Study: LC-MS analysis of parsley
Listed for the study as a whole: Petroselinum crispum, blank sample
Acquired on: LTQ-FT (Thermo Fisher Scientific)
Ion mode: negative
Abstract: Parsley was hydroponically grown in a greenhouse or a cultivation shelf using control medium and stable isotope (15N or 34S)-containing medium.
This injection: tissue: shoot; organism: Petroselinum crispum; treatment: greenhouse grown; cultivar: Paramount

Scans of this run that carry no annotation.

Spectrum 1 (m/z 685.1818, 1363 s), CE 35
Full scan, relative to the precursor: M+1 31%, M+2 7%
217.117 11
258.848 13
302.991 82
321.112 21
344.962 80
363.279 24
521.183 213
539.095 58
581.238 125
625.300 137
640.941 13
667.143 999

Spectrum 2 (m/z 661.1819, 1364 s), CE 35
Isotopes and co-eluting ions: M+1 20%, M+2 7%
411.273 46
420.983 50
453.122 62
463.307 24
471.211 713
513.354 227
567.285 119
585.236 514
587.220 27
601.377 159
611.135 65
619.239 94
629.253 999
643.109 376

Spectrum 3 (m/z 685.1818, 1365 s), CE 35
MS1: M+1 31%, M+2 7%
218.142 41
239.007 32
303.067 41
345.013 85
520.983 64
522.290 76
540.383 104
581.252 44
582.200 152
601.679 41
625.744 86
626.400 91
666.990 36
668.162 999

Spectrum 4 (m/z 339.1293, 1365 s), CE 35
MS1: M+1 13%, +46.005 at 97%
161.007 84
177.059 16
191.111 15
207.101 999
232.950 20
240.967 16
249.240 17
261.026 18
277.095 14
279.216 77
293.061 183
297.174 35
311.019 14
321.080 30

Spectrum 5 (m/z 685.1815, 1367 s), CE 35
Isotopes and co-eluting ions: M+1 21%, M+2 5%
285.124 14
303.089 60
320.985 56
345.043 62
363.136 49
437.082 14
519.257 18
521.192 168
539.097 107
581.249 180
625.237 227
667.085 999

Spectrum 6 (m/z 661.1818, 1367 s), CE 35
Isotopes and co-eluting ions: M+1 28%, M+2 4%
411.302 62
453.220 28
471.287 823
495.297 60
499.259 43
513.145 134
525.340 55
567.290 93
585.236 432
600.971 60
601.597 31
619.351 172
629.195 999
643.303 229

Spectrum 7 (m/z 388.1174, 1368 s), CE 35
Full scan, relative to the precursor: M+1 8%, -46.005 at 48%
138.030 30
153.031 141
154.074 83
180.014 53
198.162 34
225.002 66
226.089 178
267.124 27
268.076 55
299.818 41
327.993 28
341.081 84
342.210 999
345.172 31

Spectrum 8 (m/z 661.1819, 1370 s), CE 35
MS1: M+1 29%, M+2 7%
361.270 34
435.306 49
453.154 59
471.263 597
495.217 50
513.130 175
549.365 42
567.245 114
583.388 34
585.182 417
601.279 130
619.370 74
629.217 999
643.192 401

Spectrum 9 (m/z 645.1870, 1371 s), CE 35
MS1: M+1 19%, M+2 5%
189.174 22
304.998 40
317.161 25
402.920 46
435.317 48
453.269 182
470.888 25
481.278 38
513.233 382
553.207 26
567.171 284
585.249 999
603.202 77
613.191 41

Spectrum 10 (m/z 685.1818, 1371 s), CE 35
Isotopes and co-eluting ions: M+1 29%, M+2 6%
216.932 52
303.126 81
321.110 34
344.980 50
520.970 113
522.234 91
540.154 70
580.988 35
582.146 184
599.878 28
626.120 56
639.605 32
667.131 75
668.265 999

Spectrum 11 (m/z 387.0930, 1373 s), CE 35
122.982 19
137.981 21
153.073 163
163.100 10
197.134 59
225.105 182
267.034 55
327.210 15
341.254 999
369.260 12

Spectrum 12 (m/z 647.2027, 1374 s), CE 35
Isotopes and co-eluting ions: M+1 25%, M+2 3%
265.156 75
280.885 55
380.436 57
397.070 176
415.104 423
454.258 56
544.971 92
546.737 109
555.238 131
573.061 113
587.250 999
605.251 890
615.166 478
629.355 153
